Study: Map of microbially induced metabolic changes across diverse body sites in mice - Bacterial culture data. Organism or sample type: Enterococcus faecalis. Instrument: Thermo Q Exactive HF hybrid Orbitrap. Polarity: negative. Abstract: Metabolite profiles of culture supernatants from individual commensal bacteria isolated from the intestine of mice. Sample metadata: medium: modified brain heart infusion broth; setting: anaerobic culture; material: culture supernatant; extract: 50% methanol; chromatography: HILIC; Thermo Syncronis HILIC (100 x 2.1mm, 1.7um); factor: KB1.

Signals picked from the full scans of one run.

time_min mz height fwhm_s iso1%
0.15 100.926 1.6e4 5 -
0.19 117.928 1.7e4 5 -
0.22 100.926 1.7e4 8 -
0.25 100.914 1.8e4 5 -
0.33 100.926 1.7e4 14 9
0.44 295.735 3.1e4 27 -
0.45 299.729 1.8e4 29 -
0.49 223.133 1.5e4 2 -
0.50 239.128 4.3e4 3 -
0.52 297.732 4.1e4 28 13
0.54 169.833 3.0e4 2 -
0.54 171.831 1.5e4 2 -
0.54 169.834 1.4e4 2 -
0.55 228.123 7.4e4 2 -
0.55 223.027 7.2e4 3 -
0.55 132.867 4.9e4 5 -
0.55 163.897 3.9e4 3 -
0.55 187.133 3.9e4 2 -
0.55 293.174 3.2e4 4 -
0.55 313.237 2.9e4 2 -
0.55 180.066 2.9e4 3 -
0.55 286.128 2.7e4 2 -
0.55 311.221 2.4e4 2 -
0.55 212.936 2.3e4 5 -
0.55 119.907 2.0e4 4 -
0.55 329.232 1.7e4 3 -
0.55 194.045 1.4e4 2 -
0.55 285.206 1.3e4 2 -
0.55 257.175 1.3e4 4 -
0.55 327.216 1.3e4 2 -
0.55 268.129 1.1e4 2 -
0.55 113.024 1.1e4 5 -
0.55 194.081 1.1e4 3 -
0.57 90.933 7.3e4 3 -
0.57 131.071 6.9e4 3 -
0.57 194.923 6.6e4 3 -
0.57 148.918 6.4e4 3 -
0.57 138.019 5.9e4 4 -
0.57 500.782 5.9e4 4 -
0.57 201.957 5.4e4 4 -
0.57 330.103 4.4e4 4 6
0.57 243.967 3.8e4 5 -
0.57 260.915 2.6e4 3 -
0.57 164.071 1.9e4 5 -
0.57 202.907 1.9e4 11 -
0.57 502.777 1.8e4 4 -
0.57 83.930 1.8e4 5 -
0.57 172.946 1.3e4 4 -
0.57 136.909 1.2e4 6 -
0.57 104.928 1.2e4 2 -
0.57 159.065 1.1e4 3 -
0.58 157.011 1.0e5 3 -
0.58 100.926 8.5e4 5 4
0.58 128.959 7.6e4 5 -
0.58 235.925 6.3e4 4 -
0.58 102.948 4.4e4 4 -
0.58 188.948 4.3e4 4 -
0.58 189.920 4.3e4 4 -
0.58 101.941 4.1e4 4 -
0.58 97.931 3.9e4 5 -
0.58 84.009 3.8e4 4 -
0.58 145.931 3.7e4 4 -
0.58 84.990 3.5e4 3 -
0.58 102.956 3.4e4 5 -
0.58 543.779 3.2e4 3 -
0.58 139.944 3.0e4 4 -
0.58 111.019 2.8e4 4 -
0.58 184.934 2.6e4 4 -
0.58 180.899 2.4e4 4 -
0.58 498.782 2.3e4 5 -
0.58 258.914 2.1e4 3 -
0.58 87.008 2.1e4 5 -
0.58 215.867 2.0e4 5 -
0.58 136.894 2.0e4 3 -
0.58 136.051 2.0e4 9 -
0.58 188.932 1.9e4 5 -
0.58 116.035 1.8e4 6 -
0.58 101.924 1.7e4 5 -
0.58 254.878 1.5e4 5 -
0.58 299.918 1.5e4 5 -
0.58 180.972 1.5e4 4 -
0.58 428.184 1.5e4 4 -
0.58 225.896 1.3e4 5 -
0.58 144.066 1.3e4 6 -
0.58 270.941 1.3e4 5 -
0.58 117.019 1.3e4 7 -
0.58 104.953 1.3e4 5 -
0.58 142.050 1.2e4 6 -
0.58 138.889 1.2e4 3 -
0.58 179.891 1.1e4 4 -
0.58 336.857 1.1e4 3 -
0.58 144.942 1.1e4 5 -
0.59 68.014 9.8e4 26 -
0.59 205.839 8.0e4 7 -
0.59 207.836 7.8e4 7 -
0.59 244.849 5.1e4 5 -
0.59 246.846 4.8e4 5 -
0.59 158.081 2.6e4 6 -
0.59 137.035 2.6e4 14 -
0.59 209.833 2.3e4 7 -
0.59 248.843 1.4e4 5 -
0.59 217.864 1.2e4 5 -
0.59 129.055 1.1e4 11 -
0.60 125.873 2.4e4 10 -
0.60 215.885 2.0e4 10 -
0.60 218.816 1.3e4 5 -
0.60 196.810 1.2e4 10 -
0.62 213.888 3.6e4 11 -
0.63 297.732 6.0e4 5 13
0.63 295.735 4.5e4 5 13
0.63 271.833 1.7e4 7 -
0.63 269.836 1.6e4 7 -
0.64 156.012 3.8e4 5 6
0.64 293.781 2.6e4 5 -
0.64 230.868 2.6e4 6 -
0.64 291.784 2.5e4 5 -
0.65 153.868 5.5e4 10 -
0.65 155.865 3.5e4 10 -
0.65 167.836 3.0e4 7 -
0.65 169.833 2.6e4 7 -
0.65 131.944 2.1e4 9 -
0.65 298.855 1.4e4 4 26
0.65 249.842 1.2e4 3 -
0.65 171.831 1.1e4 7 -
0.65 412.052 1.1e4 5 -
0.67 150.055 1.1e5 4 8
0.67 180.102 1.0e5 2 -
0.67 166.050 5.1e4 3 -
0.67 242.139 3.4e4 4 -
0.67 159.011 2.4e4 3 -
0.67 159.102 1.9e4 3 -
0.67 112.040 1.7e4 4 -
0.67 123.008 1.5e4 3 -
0.68 131.071 5.2e4 3 -
0.68 228.123 3.4e4 4 -
0.68 141.019 2.9e4 3 -
0.68 195.113 2.0e4 7 -
0.68 194.923 1.6e4 4 -
0.68 148.918 1.4e4 2 -
0.68 159.065 1.3e4 4 -
0.69 128.035 1.1e5 3 -
0.69 135.894 5.6e4 8 4
0.69 157.011 4.9e4 3 -
0.69 100.926 4.9e4 4 -
0.69 84.009 4.7e4 3 -
0.69 110.035 4.5e4 4 -
0.69 152.035 3.9e4 3 -
0.69 192.928 3.6e4 2 -
0.69 146.923 3.6e4 2 -
0.69 156.102 3.3e4 3 -
0.69 139.944 3.1e4 4 -
0.69 102.956 2.8e4 3 -
0.69 132.900 2.7e4 7 -
0.69 100.914 2.4e4 14 -
0.69 101.941 2.3e4 4 -
0.69 84.990 2.3e4 3 -
0.69 184.934 1.9e4 3 -
0.69 145.931 1.9e4 3 -
0.69 200.128 1.9e4 3 -
0.69 180.066 1.7e4 3 -
0.69 104.953 1.2e4 2 -
0.69 150.889 1.2e4 4 -
0.69 138.055 1.2e4 3 -
0.69 169.863 1.1e4 4 -
0.70 136.040 1.1e5 3 -
0.70 140.035 1.0e5 3 -
0.70 201.801 8.1e4 10 -
0.70 182.988 7.7e4 3 -
0.70 187.097 6.0e4 3 -
0.70 313.835 5.1e4 8 12
0.70 300.937 5.1e4 3 -
0.70 193.815 4.1e4 10 -
0.70 145.050 4.0e4 3 -
0.70 329.232 3.7e4 4 20
0.70 160.841 2.7e4 10 -
0.70 162.838 2.6e4 4 -
0.70 170.045 2.6e4 2 -
0.70 146.927 2.5e4 6 -
0.70 386.170 2.4e4 3 -
0.70 191.019 1.9e4 4 -
0.70 212.910 1.8e4 4 -
0.70 73.970 1.7e4 4 -
0.70 228.993 1.7e4 4 -
0.70 128.928 1.6e4 5 -
0.70 88.988 1.5e4 4 -
0.70 229.097 1.4e4 3 -
0.70 181.097 1.3e4 4 -
0.70 263.771 1.1e4 9 -
0.70 178.050 1.1e4 4 -
0.72 253.793 4.1e4 4 -
0.72 100.914 3.5e4 4 -
0.72 102.937 3.1e4 7 -
0.72 121.004 3.0e4 3 -
0.72 141.020 2.6e4 3 -
0.72 255.790 2.5e4 7 -
0.72 237.816 2.5e4 4 -
0.72 139.001 2.3e4 3 -
0.72 100.926 2.1e4 3 -
0.72 353.717 1.8e4 4 -
0.72 144.955 1.7e4 4 -
0.72 119.907 1.7e4 3 -
0.72 141.923 1.6e4 4 -
0.72 219.832 1.6e4 6 -
0.72 340.165 1.5e4 4 -
0.72 255.821 1.4e4 4 -
0.72 290.852 1.4e4 4 -
0.72 269.787 1.4e4 4 -
0.72 228.853 1.3e4 4 -
0.72 261.774 1.2e4 8 -
0.72 355.714 1.2e4 5 -
0.72 176.071 1.2e4 3 -
0.72 257.818 1.2e4 4 -
0.72 177.040 1.1e4 4 -
0.73 236.816 1.1e5 4 -
0.73 235.819 8.6e4 4 -
0.73 198.863 8.2e4 4 -
0.73 194.905 6.3e4 4 -
0.73 245.848 5.2e4 4 -
0.73 199.850 4.4e4 13 -
0.73 100.952 4.3e4 4 11
0.73 273.901 4.2e4 4 -
0.73 202.856 3.9e4 5 -
0.73 205.914 3.5e4 3 -
0.73 232.824 3.5e4 4 -
0.73 334.744 2.9e4 5 33
0.73 115.943 2.5e4 4 -
0.73 242.853 2.5e4 4 -
0.73 115.897 2.3e4 7 -
0.73 307.879 2.0e4 4 21
0.73 300.783 1.5e4 4 -
0.73 220.813 1.2e4 4 -
0.73 291.784 1.2e4 3 -
0.73 218.816 1.1e4 5 -
0.73 254.793 1.1e4 4 -
0.74 98.949 1.1e5 3 -
0.74 114.934 9.6e4 7 -
0.74 157.900 9.5e4 4 13
0.74 187.941 9.4e4 8 -
0.74 94.004 7.5e4 6 -
0.74 118.926 5.5e4 7 -
0.74 399.700 4.6e4 4 44
0.74 232.931 4.2e4 7 15
0.74 100.945 3.8e4 3 -
0.74 176.874 2.3e4 4 -
0.74 229.936 1.9e4 7 -
0.74 230.868 1.9e4 7 -
0.74 180.890 1.8e4 3 -
0.74 106.986 1.4e4 3 -
0.75 416.702 3.2e4 4 -
0.75 186.924 2.3e4 4 -
0.75 140.931 1.8e4 4 -
0.75 417.702 1.6e4 5 -
0.75 328.777 1.1e4 5 -
0.76 226.829 4.5e4 4 -
0.76 214.858 1.4e4 5 -
0.78 316.777 5.3e4 5 35
0.78 235.895 1.1e4 5 -
0.79 275.832 9.7e4 4 -
0.79 137.904 4.5e4 3 -
0.79 277.830 4.1e4 4 -
0.79 185.895 4.1e4 4 -
0.79 206.903 3.8e4 3 -
0.79 185.894 3.2e4 4 -
0.79 299.775 2.0e4 5 32
0.79 139.903 1.9e4 4 -
0.79 234.927 1.8e4 3 -
0.79 57.975 1.7e4 5 -
0.79 208.901 1.7e4 3 -
0.79 187.892 1.6e4 4 -
0.79 159.868 1.3e4 4 -
0.79 160.911 1.2e4 3 -
0.79 139.902 1.1e4 3 -
0.80 224.802 1.1e5 5 -
0.80 244.003 1.1e5 3 -
0.80 61.988 8.5e4 8 -
0.80 178.880 7.7e4 4 -
0.80 157.872 6.2e4 4 -
0.80 318.736 6.0e4 9 -
0.80 249.807 5.5e4 4 -
0.80 121.913 4.0e4 3 -
0.80 215.001 3.5e4 4 -
0.80 180.878 3.4e4 4 -
0.80 151.947 3.3e4 3 -
0.80 226.801 3.0e4 5 -
0.80 190.842 2.8e4 3 -
0.80 129.936 2.6e4 4 -
0.80 152.925 2.5e4 4 -
0.80 231.032 2.2e4 3 -
0.80 93.009 2.1e4 5 -
0.80 234.831 2.0e4 3 -
0.80 98.906 1.7e4 3 -
0.80 226.799 1.7e4 5 -
0.80 161.913 1.6e4 5 -
0.80 294.830 1.4e4 8 -
0.80 228.798 1.4e4 5 -
0.80 64.945 1.2e4 3 -
0.80 253.016 1.2e4 3 -
0.80 174.925 1.1e4 4 -
0.80 137.966 1.1e4 3 -
0.80 180.865 1.1e4 4 -
0.82 108.935 9.0e4 5 -
0.82 138.019 6.0e4 3 -
0.82 217.016 4.2e4 3 -
0.82 157.870 3.9e4 5 -
0.82 110.933 3.7e4 5 -
0.82 172.040 1.7e4 9 -
0.83 131.071 8.5e4 2 -
0.83 106.041 2.1e4 3 -
0.83 125.035 1.8e4 5 -
0.83 136.051 1.5e4 5 -
0.83 178.050 1.5e4 3 -
0.83 160.918 1.4e4 3 -
0.83 293.175 1.3e4 4 -
0.84 158.045 7.7e4 2 -
0.84 189.920 5.7e4 3 -
0.84 127.039 4.0e4 3 -
0.84 101.941 3.5e4 9 -
0.84 187.097 3.2e4 3 -
0.84 145.931 2.3e4 8 -
0.84 118.924 1.6e4 15 -
0.84 83.930 1.6e4 10 -
0.84 83.025 1.4e4 5 -
0.85 145.050 1.1e5 5 5
0.85 125.024 8.3e4 4 -
0.85 138.055 5.1e4 3 -
0.85 117.055 4.9e4 3 -
0.85 214.107 3.0e4 2 -
0.85 171.011 2.4e4 2 -
0.85 124.040 2.3e4 4 -
0.85 146.927 2.2e4 9 -
0.85 208.097 2.1e4 3 -
0.85 235.925 1.5e4 10 -
0.85 173.081 1.4e4 8 -
0.87 329.232 4.6e4 9 21
0.87 269.044 3.6e4 13 17
0.87 143.034 2.2e4 5 -
0.87 310.840 2.1e4 8 -
0.87 153.055 1.4e4 5 -
0.87 269.787 1.1e4 10 -
0.88 244.847 9.9e4 5 -
0.88 140.035 6.5e4 6 5
0.88 122.024 5.0e4 3 -
0.88 162.055 4.2e4 7 -
0.88 115.897 2.2e4 9 -
0.89 110.024 3.8e4 5 -
0.89 214.086 2.5e4 5 14
0.89 110.035 2.0e4 11 -
0.89 184.061 1.4e4 6 -
0.90 260.969 1.1e5 4 -
0.90 187.097 2.8e4 4 -
0.90 440.968 2.7e4 2 -
0.90 323.097 1.8e4 3 -
0.90 153.030 1.8e4 3 -
0.90 328.957 1.5e4 3 -
0.90 261.977 1.3e4 3 -
0.90 345.079 1.2e4 2 -
0.90 289.972 1.1e4 5 -
0.92 100.926 6.1e4 6 6
0.92 109.029 5.4e4 3 -
0.92 97.931 3.1e4 10 -
0.92 146.927 2.3e4 10 -
0.92 305.967 1.9e4 3 -
0.92 245.006 1.8e4 4 -
0.92 153.019 1.7e4 3 -
0.92 321.885 1.6e4 3 -
0.92 299.160 1.3e4 3 -
0.92 323.882 1.2e4 4 -
0.92 126.019 1.1e4 8 -
0.93 183.933 9.1e4 9 -
0.93 202.964 5.0e4 4 -
0.93 171.027 3.9e4 3 -
0.93 84.009 3.8e4 19 -
0.93 268.079 3.3e4 3 -
0.93 300.017 3.1e4 3 -
0.93 157.967 3.0e4 3 -
0.93 185.962 1.9e4 6 -
0.93 157.930 1.6e4 3 -
0.93 139.944 1.5e4 9 -
0.93 360.933 1.4e4 3 -
0.93 345.014 1.4e4 3 -
0.93 362.930 1.3e4 3 -
0.94 190.928 1.0e5 11 3
0.94 146.938 8.0e4 11 -
0.94 128.035 6.4e4 6 -
0.94 128.959 4.3e4 10 -
0.94 197.045 3.9e4 4 -
0.94 309.144 2.0e4 5 15
0.94 172.079 1.8e4 5 -
0.94 193.815 1.8e4 8 -
0.94 246.846 1.1e4 9 -
0.95 131.034 7.6e4 4 -
0.95 163.039 6.2e4 5 8
0.95 233.048 5.0e4 5 8
0.95 297.732 3.8e4 6 12
0.95 201.801 3.7e4 9 -
0.95 295.735 3.0e4 5 12
0.95 330.103 2.0e4 15 -
0.97 115.943 2.3e4 10 -
0.97 243.898 2.0e4 5 -
0.97 182.988 1.6e4 7 -
